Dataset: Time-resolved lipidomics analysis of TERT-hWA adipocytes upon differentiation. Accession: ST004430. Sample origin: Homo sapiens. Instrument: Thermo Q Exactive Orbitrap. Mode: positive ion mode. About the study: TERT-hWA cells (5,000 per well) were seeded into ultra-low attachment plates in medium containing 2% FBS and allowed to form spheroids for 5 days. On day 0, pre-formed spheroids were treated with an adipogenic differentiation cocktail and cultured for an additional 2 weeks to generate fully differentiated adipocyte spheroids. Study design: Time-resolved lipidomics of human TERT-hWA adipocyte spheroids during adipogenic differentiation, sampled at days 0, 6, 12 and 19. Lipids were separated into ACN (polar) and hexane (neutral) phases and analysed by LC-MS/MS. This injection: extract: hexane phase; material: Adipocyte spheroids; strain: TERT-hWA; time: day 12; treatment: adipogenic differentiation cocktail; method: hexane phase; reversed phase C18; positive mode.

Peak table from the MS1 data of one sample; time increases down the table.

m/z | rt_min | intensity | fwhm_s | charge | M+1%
285.242 | 17.46 | 5.4e4 | 46 | - | -
289.141 | 17.46 | 5.3e4 | 16 | - | -
733.575 | 17.50 | 2.6e5 | 16 | 1 | 43
616.817 | 17.50 | 9.7e4 | 43 | - | -
742.680 | 17.50 | 6.4e4 | 22 | - | -
854.723 | 17.50 | 6.1e4 | 24 | - | -
479.393 | 17.50 | 5.1e4 | 43 | - | -
583.880 | 17.55 | 1.3e5 | 242 | - | -
422.327 | 17.55 | 8.0e4 | 46 | - | -
915.743 | 17.55 | 7.9e4 | 13 | - | -
582.595 | 17.55 | 6.5e4 | 49 | - | -
260.194 | 17.55 | 5.6e4 | 35 | - | -
352.248 | 17.59 | 6.3e4 | 32 | - | -
556.861 | 17.64 | 3.2e5 | 444 | - | -
825.638 | 17.64 | 2.9e5 | 19 | 1 | 49
493.409 | 17.64 | 8.5e4 | 229 | - | -
261.110 | 17.64 | 7.7e4 | 41 | - | -
641.839 | 17.64 | 7.7e4 | 46 | - | -
684.804 | 17.64 | 6.9e4 | 234 | - | -
301.900 | 17.64 | 6.8e4 | 49 | - | -
567.322 | 17.64 | 6.3e4 | 27 | - | -
462.147 | 17.64 | 6.3e4 | 35 | - | -
383.204 | 17.68 | 2.8e5 | 433 | 1 | 20
923.768 | 17.68 | 1.4e5 | 75 | 1 | 59
330.009 | 17.68 | 1.3e5 | 382 | - | -
314.196 | 17.68 | 1.0e5 | 454 | - | -
874.754 | 17.68 | 9.9e4 | 11 | - | -
315.178 | 17.68 | 9.6e4 | 325 | - | -
548.829 | 17.68 | 9.2e4 | 733 | - | -
348.990 | 17.68 | 7.4e4 | 27 | - | -
799.623 | 17.73 | 2.8e5 | 19 | 1 | 53
299.110 | 17.73 | 1.9e5 | 438 | - | -
918.756 | 17.73 | 1.8e5 | 40 | 1 | 65
302.145 | 17.73 | 1.7e5 | 49 | - | -
309.204 | 17.73 | 1.2e5 | 247 | - | -
923.711 | 17.73 | 1.1e5 | 24 | 1 | 70
925.782 | 17.73 | 1.1e5 | 38 | - | -
686.440 | 17.73 | 6.5e4 | 22 | - | -
400.828 | 17.73 | 6.2e4 | 35 | - | -
299.147 | 17.73 | 5.8e4 | 24 | - | -
588.553 | 17.73 | 5.1e4 | 13 | - | -
569.434 | 17.77 | 3.3e5 | 32 | 1 | 37
429.241 | 17.77 | 2.5e5 | 38 | 1 | 32
447.905 | 17.77 | 1.8e5 | 446 | - | -
865.661 | 17.77 | 1.4e5 | 43 | - | -
553.460 | 17.77 | 1.3e5 | 32 | - | -
437.876 | 17.77 | 1.3e5 | 242 | - | -
573.851 | 17.77 | 9.4e4 | 46 | - | -
257.136 | 17.77 | 9.3e4 | 312 | - | -
336.129 | 17.77 | 9.1e4 | 51 | - | -
651.867 | 17.77 | 7.3e4 | 43 | - | -
481.285 | 17.77 | 6.7e4 | 24 | - | -
363.930 | 17.77 | 6.7e4 | 49 | - | -
350.987 | 17.77 | 6.5e4 | 22 | - | -
284.993 | 17.77 | 5.9e4 | 35 | - | -
271.227 | 17.77 | 4.9e4 | 30 | - | -
495.834 | 17.77 | 4.8e4 | 16 | - | -
422.882 | 17.82 | 1.8e5 | 715 | - | -
773.607 | 17.82 | 1.8e5 | 16 | 1 | 46
317.115 | 17.82 | 1.2e5 | 41 | - | -
351.100 | 17.82 | 1.1e5 | 35 | - | -
274.882 | 17.82 | 8.9e4 | 846 | - | -
276.879 | 17.82 | 6.0e4 | 30 | - | -
468.815 | 17.82 | 5.3e4 | 24 | - | -
300.896 | 17.82 | 5.2e4 | 22 | - | -
470.813 | 17.82 | 4.9e4 | 11 | - | -
835.680 | 17.86 | 2.0e5 | 19 | 1 | 53
328.012 | 17.86 | 1.3e5 | 447 | - | -
984.743 | 17.86 | 1.0e5 | 11 | - | -
626.845 | 17.86 | 8.7e4 | 549 | - | -
446.888 | 17.86 | 6.1e4 | 49 | - | -
269.136 | 17.86 | 5.5e4 | 24 | - | -
831.725 | 17.91 | 2.3e5 | 49 | - | -
284.910 | 17.91 | 2.2e5 | 446 | - | -
379.917 | 17.91 | 1.9e5 | 438 | - | -
614.819 | 17.91 | 1.4e5 | 755 | - | -
264.254 | 17.91 | 1.3e5 | 503 | - | -
311.929 | 17.91 | 1.3e5 | 444 | - | -
386.152 | 17.91 | 1.0e5 | 575 | - | -
281.173 | 17.91 | 8.4e4 | 255 | - | -
469.330 | 17.91 | 6.7e4 | 32 | - | -
927.797 | 17.91 | 6.6e4 | 11 | - | -
301.162 | 17.91 | 5.4e4 | 38 | - | -
702.864 | 17.95 | 1.9e5 | 457 | - | -
770.851 | 17.95 | 1.3e5 | 482 | - | -
731.618 | 17.95 | 1.3e5 | 14 | - | -
515.892 | 17.95 | 1.2e5 | 444 | - | -
260.186 | 17.95 | 1.0e5 | 506 | - | -
286.907 | 17.95 | 9.0e4 | 46 | - | -
431.918 | 17.95 | 7.9e4 | 436 | - | -
378.901 | 17.95 | 6.9e4 | 54 | - | -
271.152 | 17.95 | 5.8e4 | 46 | - | -
465.378 | 17.95 | 5.4e4 | 30 | - | -
726.659 | 18.00 | 4.1e5 | 14 | 1 | 52
470.247 | 18.00 | 5.5e4 | 19 | - | -
830.722 | 18.04 | 4.3e5 | 49 | - | -
801.696 | 18.04 | 3.2e5 | 16 | - | -
457.278 | 18.04 | 1.3e5 | 217 | - | -
255.159 | 18.04 | 1.3e5 | 320 | - | -
441.788 | 18.04 | 9.2e4 | 393 | - | -
